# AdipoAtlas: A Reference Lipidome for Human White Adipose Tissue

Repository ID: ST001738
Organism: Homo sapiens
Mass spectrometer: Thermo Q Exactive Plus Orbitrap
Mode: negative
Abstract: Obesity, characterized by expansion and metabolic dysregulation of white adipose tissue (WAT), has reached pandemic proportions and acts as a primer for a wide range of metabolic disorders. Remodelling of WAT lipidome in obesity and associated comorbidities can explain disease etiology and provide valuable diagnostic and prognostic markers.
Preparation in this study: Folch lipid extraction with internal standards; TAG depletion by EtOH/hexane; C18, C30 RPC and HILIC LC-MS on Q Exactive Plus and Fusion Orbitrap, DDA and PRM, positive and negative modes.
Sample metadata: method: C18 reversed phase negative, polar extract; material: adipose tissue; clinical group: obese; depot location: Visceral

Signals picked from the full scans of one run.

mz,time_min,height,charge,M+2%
353.219,1.32,1.4e5,-,-
310.163,1.32,8.1e4,-,-
320.953,1.32,4.8e4,-,-
182.021,1.32,4.3e4,-,-
223.054,1.36,6.4e5,1,-
173.118,1.36,4.2e5,1,-
162.025,1.36,1.8e5,-,-
257.129,1.36,1.0e5,-,-
263.877,1.36,7.1e4,-,-
165.979,1.36,2.4e5,1,13
191.932,1.36,4.2e4,-,-
225.149,1.36,4.0e4,-,-
387.098,1.36,4.0e4,-,-
146.938,1.37,1.0e6,-,-
141.092,1.37,8.1e4,-,-
312.990,1.37,6.8e4,-,-
337.167,1.37,6.6e4,-,-
102.949,1.38,3.8e5,-,-
267.002,1.38,2.1e5,1,36
353.160,1.38,1.5e5,-,-
143.939,1.38,4.3e4,-,-
300.963,1.39,5.5e5,1,67
152.035,1.39,2.6e5,1,-
310.992,1.39,1.6e5,-,-
443.830,1.39,4.5e4,-,-
169.087,1.40,2.7e5,1,-
162.025,1.40,1.8e5,1,-
146.923,1.40,1.1e5,-,-
304.958,1.40,8.2e4,-,-
125.097,1.40,6.9e4,-,-
180.982,1.40,5.8e4,-,-
145.931,1.40,4.7e4,-,-
135.902,1.40,4.4e4,-,-
171.102,1.41,4.1e5,-,-
199.134,1.41,1.9e5,1,-
262.156,1.41,8.1e4,-,-
217.144,1.41,7.0e4,-,-
248.140,1.41,5.1e4,-,-
280.072,1.41,4.3e4,-,-
336.859,1.42,7.6e4,-,-
132.868,1.43,6.1e5,-,-
237.070,1.43,1.1e6,1,4
334.969,1.43,9.7e4,-,-
329.233,1.43,7.7e4,-,-
163.941,1.43,7.1e4,-,-
187.929,1.43,4.9e4,-,-
305.082,1.43,4.1e4,-,-
336.966,1.44,5.4e4,-,-
300.030,1.44,4.6e4,-,-
187.134,1.45,1.3e5,-,-
233.930,1.47,5.6e4,-,-
172.106,1.49,4.1e4,-,-
132.868,1.49,6.3e5,-,-
116.921,1.49,1.5e5,-,-
249.153,1.49,5.5e4,-,-
202.929,1.49,4.9e4,-,-
115.076,1.49,4.8e4,-,-
298.202,1.49,4.4e4,-,-
113.926,1.50,4.7e4,-,-
132.868,1.53,6.6e5,-,-
367.235,1.53,1.2e5,1,-
280.192,1.53,9.7e4,-,-
222.085,1.55,1.5e5,-,-
174.926,1.55,7.8e4,-,-
239.903,1.56,6.4e4,-,-
117.919,1.56,4.3e4,-,-
114.934,1.57,1.0e5,-,-
166.051,1.57,7.6e4,-,-
115.921,1.58,1.2e6,-,-
144.923,1.58,2.3e5,-,-
211.134,1.58,6.8e4,-,-
221.082,1.59,1.2e6,-,-
173.926,1.59,6.0e5,-,-
289.069,1.59,9.8e4,-,-
129.936,1.60,2.0e5,-,-
179.981,1.60,1.4e5,-,-
187.873,1.60,1.0e5,-,-
176.962,1.60,6.0e4,-,-
210.949,1.60,4.3e4,-,-
350.010,1.60,4.2e4,-,-
211.087,1.61,9.1e4,-,-
103.920,1.61,8.2e4,-,-
215.868,1.62,7.1e5,-,-
297.106,1.62,2.8e5,1,5
119.907,1.62,6.1e4,-,-
225.897,1.62,6.3e5,1,-
207.931,1.62,5.9e5,-,-
150.983,1.62,3.1e5,-,-
197.902,1.62,2.9e5,-,-
187.942,1.62,8.7e4,-,-
228.960,1.62,8.3e4,-,-
189.870,1.62,7.5e4,-,-
235.926,1.63,7.9e5,1,-
256.955,1.63,1.9e5,-,-
152.978,1.63,7.2e4,-,-
223.902,1.63,5.8e4,-,-
117.928,1.64,2.3e5,-,-
134.988,1.64,1.1e5,-,-
229.874,1.64,8.9e4,-,-
125.899,1.64,4.7e4,-,-
272.187,1.64,4.1e4,-,-
231.931,1.65,2.0e5,-,-
199.899,1.65,1.1e5,-,-
207.976,1.65,1.0e5,-,-
290.197,1.66,6.5e4,-,-
205.936,1.66,4.1e4,-,-
123.902,1.67,1.5e5,-,-
339.074,1.67,6.1e4,-,-
207.102,1.67,5.2e4,-,-
146.923,1.68,1.2e5,-,-
213.149,1.68,4.3e4,-,-
375.843,1.68,4.1e4,-,-
326.162,1.69,8.4e4,-,-
132.868,1.71,6.7e5,-,-
217.865,1.71,4.5e5,-,-
213.873,1.71,5.2e4,-,-
157.863,1.73,4.2e4,-,-
219.862,1.74,8.3e4,-,-
307.856,1.74,7.5e4,-,-
184.916,1.74,4.8e4,-,-
236.078,1.75,1.2e5,-,-
253.144,1.75,9.4e4,1,-
229.144,1.75,8.3e4,-,-
196.885,1.75,5.7e4,-,-
295.091,1.75,5.2e4,-,-
132.868,1.75,7.1e5,-,-
173.118,1.75,3.5e5,1,-
125.873,1.75,3.3e5,-,-
227.894,1.75,2.1e5,-,-
193.087,1.75,5.7e4,-,-
122.894,1.75,4.8e4,-,-
135.031,1.76,8.5e4,-,-
338.859,1.76,5.8e4,-,-
134.894,1.80,1.2e5,-,-
288.936,1.80,5.7e4,-,-
270.207,1.81,4.3e4,-,-
205.839,1.83,2.4e5,-,-
127.870,1.83,2.1e5,-,-
261.106,1.83,6.6e4,-,-
118.927,1.83,6.3e4,-,-
209.834,1.84,8.3e4,-,-
268.868,1.85,4.0e4,-,-
136.891,1.87,4.3e4,-,-
207.836,1.91,2.5e5,-,-
288.936,1.91,5.8e4,-,-
293.086,1.92,1.2e5,1,-
161.850,1.92,4.9e4,-,-
163.897,1.93,1.2e5,-,-
165.894,1.93,4.5e4,-,-
115.920,1.94,1.1e6,-,-
288.936,1.95,5.9e4,-,-
163.847,1.95,4.5e4,-,-
201.149,1.97,4.4e4,-,-
214.051,1.99,4.5e4,-,-
288.936,2.07,5.0e4,-,-
293.184,2.10,8.6e4,-,-
293.183,2.10,5.3e4,-,-
293.167,2.11,7.3e4,-,-
207.139,2.11,4.2e4,-,-
288.936,2.13,5.2e4,-,-
295.179,2.14,5.0e4,-,-
331.149,2.15,4.9e4,-,-
412.075,2.16,4.9e4,-,-
413.125,2.16,4.7e4,-,-
211.134,2.17,6.6e4,-,-
419.122,2.17,5.0e4,-,-
433.093,2.17,4.9e4,-,-
423.133,2.18,1.4e5,-,-
337.183,2.18,6.1e4,-,-
377.137,2.18,5.4e4,1,-
393.100,2.19,1.8e5,1,-
329.152,2.19,1.5e5,1,-
430.066,2.19,1.3e5,1,-
497.138,2.19,8.6e4,-,-
640.270,2.19,8.4e4,-,-
559.108,2.19,5.5e4,-,-
267.160,2.19,4.8e4,-,-
361.163,2.19,1.1e6,1,-
236.105,2.19,9.8e5,1,-
409.144,2.19,6.7e5,1,3
309.171,2.19,6.0e5,1,-
221.154,2.19,5.9e5,1,-
418.040,2.19,3.7e5,1,58
438.098,2.19,3.4e5,1,-
381.150,2.19,2.3e5,1,16
187.134,2.19,2.0e5,1,-
376.098,2.19,1.8e5,-,-
387.286,2.19,1.7e5,1,-
220.146,2.19,1.7e5,1,-
611.316,2.19,1.6e5,1,-
351.134,2.19,1.5e5,1,30
587.359,2.19,1.1e5,1,-
378.153,2.19,1.1e5,1,-
461.088,2.19,1.1e5,1,23
422.103,2.19,1.0e5,-,-
422.034,2.19,4.2e4,-,-
272.036,2.20,7.1e4,-,-
209.154,2.20,6.2e4,-,-
391.074,2.20,5.0e4,-,-
506.085,2.20,4.0e4,-,-
428.069,2.21,4.4e5,1,-
429.150,2.21,2.7e5,1,-
491.121,2.21,1.1e5,-,-
609.340,2.21,5.8e4,1,-
401.103,2.21,4.8e4,-,-
529.075,2.22,6.5e4,-,-
383.071,2.22,4.9e4,-,-
143.107,2.22,4.5e4,-,-
288.936,2.26,4.5e4,-,-
377.158,2.30,4.3e4,-,-
146.923,2.31,1.1e5,-,-
395.243,2.32,2.0e5,1,-
132.868,2.32,9.8e5,-,-
307.116,2.32,1.0e5,1,-
288.936,2.32,6.5e4,-,-
195.139,2.33,2.8e5,1,-
240.132,2.34,1.9e5,-,-
219.845,2.34,4.8e4,-,-
275.119,2.38,6.9e4,-,-
192.929,2.38,1.4e5,-,-
288.936,2.38,6.7e4,-,-
132.868,2.39,1.0e6,-,-
136.910,2.40,1.6e5,-,-
538.061,2.43,5.2e4,1,64
548.090,2.44,6.2e4,1,35
288.936,2.45,6.8e4,-,-
558.119,2.45,6.4e4,1,-
148.939,2.45,5.3e4,-,-
260.916,2.46,4.9e4,-,-
132.868,2.49,1.0e6,-,-
388.873,2.49,1.1e5,-,-
215.165,2.49,5.1e4,-,-
227.129,2.50,6.5e4,-,-
241.946,2.50,5.2e4,-,-
194.082,2.51,2.3e5,-,-
322.886,2.53,5.3e4,-,-
320.886,2.54,1.9e5,-,-
304.909,2.54,5.2e4,-,-
288.936,2.55,6.1e4,-,-
239.949,2.56,1.4e5,-,-
138.907,2.56,5.5e4,-,-
132.868,2.57,1.0e6,-,-
472.833,2.58,5.4e4,-,-
194.924,2.61,5.7e4,-,-
163.847,2.61,4.5e4,-,-
310.857,2.62,5.2e4,-,-
427.858,2.62,4.1e4,-,-
148.919,2.63,4.8e4,-,-
249.149,2.63,4.4e4,-,-
371.901,2.64,6.4e4,-,-
207.918,2.65,5.6e4,-,-
288.936,2.69,6.6e4,-,-
313.238,2.69,4.0e4,-,-
112.985,2.70,1.2e6,-,-
293.086,2.70,9.0e4,-,-
267.196,2.72,2.3e5,1,-
145.942,2.74,4.4e4,-,-
311.223,2.75,9.3e4,1,-
229.920,2.75,5.4e4,-,-
249.978,2.76,2.8e5,1,-
162.839,2.76,1.4e5,-,-
311.186,2.78,7.3e4,-,-
286.051,2.80,1.9e5,-,-
327.993,2.82,7.1e4,-,-
291.103,2.83,4.6e4,-,-
112.985,2.84,1.2e6,-,-
307.158,2.84,6.0e4,-,-
157.123,2.85,7.5e4,-,-
132.868,2.88,1.2e6,-,-
209.834,2.88,8.1e4,-,-
333.135,2.89,5.4e5,1,5
170.871,2.89,1.3e5,-,-
126.881,2.89,1.3e5,-,-
401.122,2.89,1.2e5,-,-
323.106,2.89,8.2e4,-,-
161.850,2.89,4.5e4,-,-
297.153,2.90,3.7e5,1,-
350.125,2.90,1.4e5,-,-
172.868,2.90,9.5e4,-,-
395.105,2.90,6.6e4,-,-
469.110,2.90,5.9e4,-,-
164.836,2.90,5.4e4,-,-
299.919,2.90,4.4e4,-,-
128.878,2.91,7.6e4,-,-
463.093,2.91,5.3e4,-,-
234.761,2.94,6.4e4,-,-
265.157,2.94,4.7e4,-,-
437.254,2.95,2.3e5,1,-
176.979,3.00,4.6e4,-,-
288.936,3.01,7.2e4,-,-
384.862,3.01,6.5e4,-,-
293.139,3.03,7.6e4,-,-
230.766,3.03,7.5e4,-,-
456.861,3.04,8.7e4,-,-
132.868,3.05,1.2e6,-,-
265.157,3.05,4.0e4,-,-
171.139,3.06,1.2e5,-,-
232.764,3.09,7.9e4,-,-
239.165,3.09,5.2e4,-,-
160.842,3.14,1.4e5,-,-
660.167,3.15,5.0e4,1,-
132.868,3.15,1.1e6,-,-
288.936,3.17,7.6e4,-,-
239.067,3.18,1.3e5,-,-
277.181,3.19,1.4e5,1,-
322.166,3.19,7.8e4,1,-
132.868,3.21,1.2e6,-,-
524.849,3.22,5.8e4,-,-
288.936,3.25,7.7e4,-,-
288.936,3.29,8.0e4,-,-
132.868,3.32,1.2e6,-,-
295.173,3.32,8.3e4,1,-
294.953,3.39,9.5e4,-,-
288.936,3.39,8.2e4,-,-
501.099,3.39,4.9e4,-,-
293.212,3.40,9.7e4,-,-
328.903,3.40,8.7e4,-,-
288.936,3.42,1.0e5,-,-
277.144,3.48,5.8e4,-,-
222.985,3.49,5.3e4,-,-
450.926,3.49,4.3e4,-,-
295.228,3.51,1.2e5,-,-
132.868,3.52,1.2e6,-,-
288.936,3.53,9.2e4,1,-
233.154,3.55,9.1e5,1,-
247.170,3.55,4.2e4,-,-
312.172,3.58,2.4e5,1,5
379.156,3.60,1.6e5,-,-
303.153,3.60,1.6e5,1,-
394.296,3.60,5.4e4,-,-
447.143,3.60,4.9e4,-,-
393.249,3.61,5.6e4,-,-
300.067,3.63,7.7e4,-,-
479.265,3.64,5.0e4,-,-
313.164,3.66,6.3e4,-,-
377.161,3.67,1.5e5,1,-
169.833,3.67,6.2e4,-,-
279.163,3.67,5.9e4,-,-
309.174,3.68,1.1e6,1,-
167.836,3.70,8.1e4,-,-
291.160,3.70,5.2e4,-,-
288.936,3.73,8.9e4,-,-
271.228,3.73,5.2e4,-,-
445.149,3.73,4.2e4,-,-
325.202,3.73,2.0e5,1,-
315.254,3.73,1.3e5,1,-
415.318,3.73,7.1e4,1,-
206.972,3.79,1.1e6,-,-
294.953,3.81,1.2e5,-,-
356.924,3.83,4.1e4,-,-
288.936,3.87,8.6e4,1,-
206.972,3.93,1.1e6,-,-
363.215,4.09,6.6e4,1,-
295.227,4.10,7.6e5,1,-
353.200,4.10,5.9e5,1,5
421.187,4.11,7.0e4,1,-
288.936,4.14,9.0e4,-,-
277.181,4.21,6.9e4,1,-
293.212,4.23,6.2e4,-,-
387.215,4.23,4.6e4,-,-
319.228,4.24,4.1e5,-,-
288.936,4.27,9.3e4,-,-
320.231,4.27,9.3e4,-,-
387.156,4.28,6.9e4,-,-
343.228,4.29,4.8e4,-,-
397.226,4.33,3.0e5,1,5
489.214,4.33,1.1e5,1,-
421.226,4.34,8.8e5,1,4
339.217,4.34,6.6e4,-,-
234.150,4.41,6.7e4,-,-
393.172,4.44,2.0e5,1,-
461.159,4.44,6.9e4,-,-
168.836,4.44,4.6e4,-,-
529.146,4.45,4.0e4,-,-
441.252,4.49,1.4e5,-,-
288.936,4.49,9.7e4,-,-
170.833,4.49,6.7e4,-,-
250.145,4.50,9.5e5,1,-
206.972,4.51,8.7e5,-,-
172.958,4.53,4.8e4,-,-
335.190,4.54,4.9e4,-,-
298.247,4.55,5.3e4,-,-
297.243,4.57,2.1e5,-,-
485.279,4.57,6.9e4,1,-
378.157,4.59,5.0e4,-,-
361.166,4.60,2.2e5,-,-
288.936,4.60,9.7e4,-,-
429.154,4.60,7.3e4,-,-
319.228,4.62,3.0e5,-,-
538.315,4.63,8.4e4,1,-
320.231,4.66,7.8e4,-,-
288.936,4.67,9.2e4,-,-
206.972,4.81,8.9e5,-,-
288.936,4.81,1.0e5,-,-
221.025,4.81,9.3e4,-,-
357.207,4.82,2.7e5,1,-
371.222,4.82,7.9e4,1,-
288.936,4.94,1.0e5,1,-
433.168,4.94,6.4e4,-,-
443.197,4.94,5.9e4,1,-
